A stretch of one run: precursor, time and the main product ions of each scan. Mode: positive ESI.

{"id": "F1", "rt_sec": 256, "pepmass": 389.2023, "MZ": [329.174, 287.127, 231.066, 371.190, 330.181, 273.116, 249.077, 288.134, 269.116, 135.080], "y": [100, 90, 44, 36, 19, 18, 12, 12, 10, 9]}

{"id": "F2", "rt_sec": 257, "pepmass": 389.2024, "MZ": [329.175, 287.129, 231.068, 371.189, 273.113, 249.077, 135.081, 232.069, 288.141, 213.051], "y": [100, 72, 58, 23, 19, 12, 12, 10, 9, 9]}

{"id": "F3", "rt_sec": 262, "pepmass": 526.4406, "MZ": [327.204, 133.089, 177.113, 89.059, 239.155, 283.169, 509.398, 186.937, 221.139, 135.113], "y": [100, 47, 36, 25, 12, 11, 9, 9, 9, 7]}

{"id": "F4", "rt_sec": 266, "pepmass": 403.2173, "MZ": [329.174, 231.069, 273.112, 371.186, 287.132, 189.059, 219.068, 189.013, 330.172, 315.123], "y": [100, 60, 54, 54, 31, 20, 17, 15, 14, 11]}

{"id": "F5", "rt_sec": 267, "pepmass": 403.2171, "MZ": [329.177, 287.129, 371.187, 231.066, 403.213, 330.182, 273.112, 372.194, 288.133, 249.076], "y": [100, 58, 54, 30, 23, 15, 15, 11, 8, 7]}

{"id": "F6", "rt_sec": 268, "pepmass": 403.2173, "MZ": [329.176, 287.129, 371.187, 231.066, 273.112, 330.180, 288.132, 249.076, 372.190, 403.212], "y": [100, 80, 50, 40, 19, 15, 13, 12, 9, 7]}

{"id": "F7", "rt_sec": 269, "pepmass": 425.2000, "MZ": [425.196, 409.437, 351.175, 297.112, 190.053, 312.136], "y": [100, 7, 5, 4, 3, 3]}

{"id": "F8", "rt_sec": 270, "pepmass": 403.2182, "MZ": [329.176, 287.128, 371.189, 231.064, 330.181, 288.134, 273.113, 135.084, 189.019, 249.074], "y": [100, 69, 43, 34, 18, 16, 14, 10, 9, 8]}

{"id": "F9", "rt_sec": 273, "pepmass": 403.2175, "MZ": [329.175, 287.128, 371.187, 231.066, 330.179, 273.113, 288.132, 249.077, 372.191, 403.214], "y": [100, 70, 48, 25, 16, 15, 10, 8, 8, 7]}

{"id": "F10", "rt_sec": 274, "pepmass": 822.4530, "MZ": [329.175, 403.212, 371.186, 287.128, 330.179, 404.216, 372.188, 288.132, 273.112], "y": [100, 86, 59, 46, 19, 17, 10, 8, 4]}

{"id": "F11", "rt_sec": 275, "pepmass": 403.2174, "MZ": [329.175, 287.129, 231.066, 371.186, 273.113, 330.178, 288.133, 249.075, 189.019, 232.068], "y": [100, 94, 56, 43, 22, 20, 10, 9, 9, 7]}

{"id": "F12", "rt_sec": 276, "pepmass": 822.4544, "MZ": [287.129, 329.173, 403.208, 371.190, 288.130, 330.182, 404.208, 275.130, 372.187, 286.031], "y": [100, 85, 81, 55, 19, 14, 12, 12, 10, 7]}

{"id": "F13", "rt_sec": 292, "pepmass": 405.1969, "MZ": [261.113, 345.169, 303.124, 346.174, 229.053, 275.125, 205.052, 220.066, 304.127, 317.177], "y": [100, 83, 62, 37, 24, 23, 20, 20, 19, 18]}

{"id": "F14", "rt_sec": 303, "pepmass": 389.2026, "MZ": [329.175, 231.066, 287.129, 371.187, 312.326, 273.114, 88.079, 372.191, 288.130, 215.070], "y": [100, 52, 50, 49, 41, 21, 19, 16, 14, 11]}

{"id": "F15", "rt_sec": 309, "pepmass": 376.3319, "MZ": [298.312, 79.022, 299.315, 254.847, 72.909], "y": [100, 96, 16, 4, 3]}

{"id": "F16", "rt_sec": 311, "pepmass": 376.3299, "MZ": [79.021, 298.315, 131.053, 88.076, 288.856], "y": [100, 91, 10, 8, 5]}

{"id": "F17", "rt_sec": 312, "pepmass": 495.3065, "MZ": [495.302, 300.868, 209.794, 243.299, 418.262, 305.129, 173.907, 246.809, 205.087, 147.049], "y": [100, 2, 2, 2, 2, 1, 1, 1, 1, 1]}

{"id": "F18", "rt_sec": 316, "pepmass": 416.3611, "MZ": [79.022, 338.344, 321.318, 339.341, 303.311, 83.084, 135.119, 86.094, 128.112, 322.328], "y": [100, 80, 23, 19, 19, 10, 7, 5, 5, 5]}

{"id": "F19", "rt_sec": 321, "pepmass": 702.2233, "MZ": [299.060, 225.044, 285.009, 355.070, 223.065, 371.107, 429.088, 281.052, 359.026, 356.067], "y": [100, 94, 87, 80, 68, 65, 42, 42, 36, 31]}

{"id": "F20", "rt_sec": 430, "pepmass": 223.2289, "MZ": [150.138, 108.089, 149.135, 107.084, 105.046, 136.118, 91.053, 80.949, 119.064, 121.102], "y": [100, 41, 33, 26, 22, 15, 9, 8, 8, 8]}

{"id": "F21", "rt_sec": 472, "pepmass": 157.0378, "MZ": [79.021, 95.009, 86.004, 86.994, 116.007, 76.998, 104.016], "y": [100, 15, 12, 7, 5, 4, 3]}

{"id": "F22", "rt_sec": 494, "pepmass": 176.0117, "MZ": [95.009, 86.004, 104.016, 116.007, 76.998, 96.000, 86.994, 125.010, 107.003, 77.987], "y": [100, 46, 32, 29, 25, 14, 13, 7, 7, 7]}

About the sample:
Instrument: Maxis II HD Bruker q-TOF
This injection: material: 7-methoxy-8-(3-methylbut-2-enyl)chromen-2-one; run type: standard
Study: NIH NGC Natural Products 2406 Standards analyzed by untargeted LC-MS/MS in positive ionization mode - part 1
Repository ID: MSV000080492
